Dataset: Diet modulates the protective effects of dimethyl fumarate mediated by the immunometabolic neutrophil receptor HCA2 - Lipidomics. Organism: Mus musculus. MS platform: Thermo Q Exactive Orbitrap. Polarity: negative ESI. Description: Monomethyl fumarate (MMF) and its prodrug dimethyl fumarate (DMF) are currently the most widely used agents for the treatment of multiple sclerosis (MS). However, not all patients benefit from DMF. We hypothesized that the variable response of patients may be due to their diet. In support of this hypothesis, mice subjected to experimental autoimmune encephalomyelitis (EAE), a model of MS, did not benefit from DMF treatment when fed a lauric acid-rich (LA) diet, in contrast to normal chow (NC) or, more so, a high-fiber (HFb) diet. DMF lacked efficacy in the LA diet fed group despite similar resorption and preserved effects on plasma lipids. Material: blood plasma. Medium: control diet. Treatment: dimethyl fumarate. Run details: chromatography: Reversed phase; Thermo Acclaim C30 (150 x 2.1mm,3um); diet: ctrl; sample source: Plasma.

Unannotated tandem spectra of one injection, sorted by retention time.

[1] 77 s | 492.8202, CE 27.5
91.975: 1.00; 92.929: 0.74; 388.451: 0.45; 406.210: 0.42; 127.105: 0.39; 51.946: 0.30

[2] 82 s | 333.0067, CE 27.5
253.051: 1.00; 333.008: 0.07; 91.978: 0.06

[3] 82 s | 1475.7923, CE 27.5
296.915: 1.00; 1007.694: 0.91; 657.693: 0.89; 405.255: 0.88; 514.483: 0.82

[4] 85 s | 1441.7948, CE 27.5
483.862: 1.00; 326.097: 0.86; 348.956: 0.85; 433.003: 0.80

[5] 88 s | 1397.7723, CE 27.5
798.563: 1.00; 249.087: 0.90; 128.943: 0.90; 478.461: 0.88; 128.932: 0.86; 142.953: 0.75

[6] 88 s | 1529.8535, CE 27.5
260.693: 1.00; 454.903: 0.99; 527.243: 0.92; 168.092: 0.89; 279.741: 0.86; 323.382: 0.85; 164.307: 0.84; 181.510: 0.81

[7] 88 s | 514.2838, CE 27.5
514.284: 1.00; 91.974: 0.02; 400.196: 0.01; 214.829: 0.01; 289.288: 0.01; 210.793: 0.01; 164.079: 0.01; 270.869: 0.01

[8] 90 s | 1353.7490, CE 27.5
701.654: 1.00; 1245.547: 0.95; 840.190: 0.90; 692.463: 0.89; 381.790: 0.81; 457.415: 0.79; 180.954: 0.77; 97.981: 0.72

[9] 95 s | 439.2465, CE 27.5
232.878: 1.00; 378.998: 0.97; 91.977: 0.91; 91.973: 0.89; 82.024: 0.82

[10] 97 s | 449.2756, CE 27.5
91.975: 1.00; 356.942: 0.73; 70.057: 0.58

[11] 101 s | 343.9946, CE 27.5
300.005: 1.00; 343.995: 0.63; 256.016: 0.48; 227.984: 0.21; 103.921: 0.19; 245.995: 0.14; 158.964: 0.13; 104.929: 0.12; 274.026: 0.06; 271.974: 0.06

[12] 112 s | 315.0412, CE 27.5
315.042: 1.00; 271.052: 0.12; 289.063: 0.05; 91.977: 0.01; 311.077: 0.01; 199.032: 0.01; 203.963: 0.01

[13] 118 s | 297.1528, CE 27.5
297.153: 1.00; 183.013: 0.02; 91.978: 0.01

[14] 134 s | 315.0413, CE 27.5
315.042: 1.00; 271.052: 0.12; 289.062: 0.04; 297.245: 0.03; 91.977: 0.02; 279.072: 0.02; 307.847: 0.02; 86.944: 0.02; 198.079: 0.02; 162.041: 0.02

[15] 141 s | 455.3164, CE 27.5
455.317: 1.00; 91.975: 0.02; 102.866: 0.02; 369.651: 0.01; 255.212: 0.01; 442.710: 0.01; 247.865: 0.01; 190.004: 0.01; 58.010: 0.01

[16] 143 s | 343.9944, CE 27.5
300.005: 1.00; 343.995: 0.69; 256.016: 0.52; 103.921: 0.22; 227.984: 0.21; 91.974: 0.13; 245.995: 0.13; 158.964: 0.13; 104.929: 0.12; 274.027: 0.10

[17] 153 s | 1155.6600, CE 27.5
303.233: 1.00; 327.234: 0.79; 528.310: 0.67; 552.311: 0.64; 91.976: 0.24; 283.244: 0.24; 224.071: 0.22; 419.326: 0.12; 242.080: 0.11; 182.129: 0.11

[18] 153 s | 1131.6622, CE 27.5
303.233: 1.00; 528.310: 0.77; 279.233: 0.12; 224.070: 0.12; 504.312: 0.09; 259.243: 0.07; 327.232: 0.07; 552.312: 0.06; 242.080: 0.05

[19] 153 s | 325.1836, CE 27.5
325.184: 1.00; 183.012: 0.02

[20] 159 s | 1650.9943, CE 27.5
528.312: 1.00; 303.233: 0.69; 279.233: 0.61; 504.311: 0.51; 1342.682: 0.40; 617.513: 0.36; 1137.142: 0.36; 529.315: 0.33; 204.615: 0.30; 272.186: 0.29

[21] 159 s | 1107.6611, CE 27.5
279.233: 1.00; 303.233: 0.93; 504.310: 0.85; 528.310: 0.81; 224.070: 0.18; 91.973: 0.06; 242.081: 0.05; 259.243: 0.05; 168.044: 0.03

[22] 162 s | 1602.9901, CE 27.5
504.310: 1.00; 279.233: 0.86; 224.070: 0.06

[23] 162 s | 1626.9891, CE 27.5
504.311: 1.00; 279.233: 0.85; 528.309: 0.52; 303.233: 0.35; 1453.794: 0.12; 224.070: 0.11; 846.055: 0.10; 490.228: 0.08; 184.531: 0.07; 214.863: 0.07

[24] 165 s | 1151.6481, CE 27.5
112.987: 1.00; 279.234: 0.14; 91.972: 0.11; 504.308: 0.11; 91.978: 0.09; 880.889: 0.08; 418.664: 0.06; 1052.525: 0.06; 232.807: 0.06; 465.699: 0.05

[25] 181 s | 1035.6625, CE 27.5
255.233: 1.00; 480.310: 0.90; 224.070: 0.06

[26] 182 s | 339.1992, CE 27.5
339.200: 1.00; 91.978: 0.03; 183.013: 0.01; 149.184: 0.01; 125.914: 0.01; 296.728: 0.01; 65.889: 0.01; 53.061: 0.01

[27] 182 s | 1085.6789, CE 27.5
255.234: 1.00; 480.309: 0.85; 305.249: 0.74; 91.974: 0.72; 530.323: 0.71; 484.118: 0.18; 1053.331: 0.17; 185.037: 0.15; 115.837: 0.15; 307.739: 0.15

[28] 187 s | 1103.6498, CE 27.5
112.987: 1.00; 480.308: 0.16; 255.233: 0.14; 91.972: 0.11; 91.979: 0.10; 882.992: 0.03

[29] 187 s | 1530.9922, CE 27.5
480.310: 1.00; 255.233: 0.73; 224.070: 0.07

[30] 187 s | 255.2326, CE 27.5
255.233: 1.00; 91.977: 0.01

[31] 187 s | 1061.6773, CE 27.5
281.249: 1.00; 480.310: 0.60; 255.233: 0.52; 506.324: 0.43; 91.975: 0.06; 224.069: 0.05; 242.081: 0.04

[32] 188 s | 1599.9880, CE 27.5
112.987: 1.00; 480.311: 0.39; 255.233: 0.35; 481.312: 0.27; 1012.439: 0.15; 607.690: 0.13; 636.524: 0.13; 898.571: 0.13; 732.023: 0.13; 318.198: 0.11

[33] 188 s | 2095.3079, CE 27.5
480.310: 1.00; 255.233: 0.44; 481.313: 0.12; 1077.717: 0.09; 1698.470: 0.08; 887.497: 0.07; 340.699: 0.05; 292.119: 0.05; 222.937: 0.04; 164.320: 0.04

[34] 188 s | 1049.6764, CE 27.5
480.310: 1.00; 255.233: 0.96; 91.976: 0.12; 767.760: 0.09; 274.720: 0.08; 87.965: 0.08; 326.152: 0.08

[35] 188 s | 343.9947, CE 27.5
300.005: 1.00; 343.998: 0.62; 256.017: 0.49; 91.977: 0.26; 103.922: 0.21; 157.204: 0.19; 91.973: 0.17; 227.984: 0.16; 286.828: 0.15; 58.027: 0.13

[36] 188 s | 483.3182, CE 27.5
256.237: 1.00; 257.240: 0.56; 258.242: 0.51; 255.233: 0.35; 483.319: 0.14; 226.075: 0.07; 224.069: 0.06; 91.977: 0.04; 225.073: 0.03; 78.959: 0.03

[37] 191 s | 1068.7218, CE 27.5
513.369: 1.00; 480.310: 0.96; 255.233: 0.84; 288.293: 0.84; 91.974: 0.39; 224.071: 0.16; 870.946: 0.04; 643.429: 0.04; 1003.100: 0.04; 257.950: 0.04

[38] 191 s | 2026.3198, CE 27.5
480.310: 1.00; 255.233: 0.54; 481.316: 0.14; 224.070: 0.05; 480.380: 0.04

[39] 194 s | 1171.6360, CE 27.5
112.987: 1.00; 91.978: 0.70; 91.972: 0.47; 395.924: 0.20; 484.871: 0.18; 709.196: 0.17; 130.027: 0.16; 136.054: 0.16

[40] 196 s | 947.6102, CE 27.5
255.233: 1.00; 452.280: 0.37; 91.975: 0.22; 196.040: 0.09; 532.572: 0.09; 729.595: 0.08; 303.162: 0.08; 172.925: 0.07

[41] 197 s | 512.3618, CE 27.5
287.286: 1.00; 224.069: 0.08; 257.239: 0.08; 255.234: 0.06; 512.367: 0.06; 256.237: 0.04; 91.977: 0.03

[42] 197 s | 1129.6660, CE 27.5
112.987: 1.00; 91.976: 0.69; 506.327: 0.18; 604.052: 0.12; 802.292: 0.10; 643.339: 0.10; 266.817: 0.09; 293.058: 0.09; 342.340: 0.08; 274.881: 0.08

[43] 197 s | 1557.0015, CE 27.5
480.311: 1.00; 255.233: 0.83; 281.249: 0.63; 506.326: 0.40; 965.989: 0.40; 1242.126: 0.36; 395.320: 0.34; 1457.325: 0.34; 965.787: 0.33; 453.257: 0.30

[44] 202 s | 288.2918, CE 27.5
288.293: 1.00; 91.974: 0.11; 205.064: 0.06; 91.979: 0.05; 115.999: 0.05; 56.955: 0.04

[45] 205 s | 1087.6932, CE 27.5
281.248: 1.00; 91.978: 0.74; 506.326: 0.61; 91.972: 0.43; 651.154: 0.24; 453.253: 0.23; 212.034: 0.21; 447.181: 0.21; 303.815: 0.19

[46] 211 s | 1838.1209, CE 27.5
1823.628: 1.00; 866.432: 0.96; 935.103: 0.89; 577.399: 0.87; 681.175: 0.81; 377.323: 0.73; 275.826: 0.68; 226.678: 0.67; 171.070: 0.54

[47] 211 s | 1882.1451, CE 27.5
1290.270: 1.00; 632.307: 0.83; 154.730: 0.67; 227.330: 0.63; 213.014: 0.63; 174.333: 0.55; 180.852: 0.55; 215.573: 0.54; 173.214: 0.53; 137.049: 0.46

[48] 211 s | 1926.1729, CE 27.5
614.236: 1.00; 232.222: 0.87; 188.358: 0.67; 214.747: 0.64; 144.980: 0.58

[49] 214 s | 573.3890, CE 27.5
288.293: 1.00; 91.973: 0.43; 513.368: 0.19; 91.979: 0.19; 242.082: 0.09; 224.070: 0.08; 172.827: 0.07; 169.948: 0.06

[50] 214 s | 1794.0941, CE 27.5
1710.051: 1.00; 1651.141: 0.98; 1704.088: 0.95; 677.213: 0.93; 904.844: 0.86; 1127.607: 0.84; 762.948: 0.79; 845.695: 0.77; 566.234: 0.73; 356.911: 0.64

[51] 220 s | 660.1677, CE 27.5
602.163: 1.00; 570.173: 0.38; 526.183: 0.21; 511.157: 0.16; 91.974: 0.07; 66.909: 0.05; 526.376: 0.04; 498.150: 0.04; 450.338: 0.04; 91.979: 0.04

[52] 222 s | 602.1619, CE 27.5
91.976: 1.00; 169.991: 0.30; 442.112: 0.29; 420.974: 0.28

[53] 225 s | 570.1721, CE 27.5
511.155: 1.00; 526.185: 0.51; 91.977: 0.28; 91.971: 0.26; 570.173: 0.21; 279.229: 0.15; 271.057: 0.15; 199.152: 0.13

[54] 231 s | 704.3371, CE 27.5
112.987: 1.00; 91.974: 0.52; 629.365: 0.31; 100.081: 0.30; 632.430: 0.29; 359.860: 0.29; 496.487: 0.29; 347.790: 0.28; 129.971: 0.27; 132.885: 0.26

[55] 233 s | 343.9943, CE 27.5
300.006: 1.00; 343.996: 0.69; 256.016: 0.51; 91.974: 0.44; 103.921: 0.28; 227.985: 0.21; 91.880: 0.16; 250.027: 0.16; 72.990: 0.15

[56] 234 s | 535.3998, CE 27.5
313.239: 1.00; 310.285: 0.90; 535.400: 0.50; 201.114: 0.39; 309.279: 0.37; 91.973: 0.27; 449.236: 0.21; 91.978: 0.21; 177.165: 0.19; 329.210: 0.18

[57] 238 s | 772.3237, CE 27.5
91.973: 1.00; 727.922: 0.37; 398.262: 0.36; 365.439: 0.35; 210.835: 0.31; 57.943: 0.26

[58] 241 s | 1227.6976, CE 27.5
112.987: 1.00; 91.974: 0.40; 508.338: 0.09; 180.974: 0.05; 234.055: 0.04; 106.982: 0.04; 300.314: 0.04; 244.220: 0.04; 234.031: 0.04; 87.883: 0.04

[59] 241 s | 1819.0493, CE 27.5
1238.092: 1.00; 1794.759: 0.93; 381.640: 0.65; 255.277: 0.53; 251.855: 0.50; 155.176: 0.47

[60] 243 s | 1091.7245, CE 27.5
508.341: 1.00; 283.264: 0.90; 224.070: 0.08
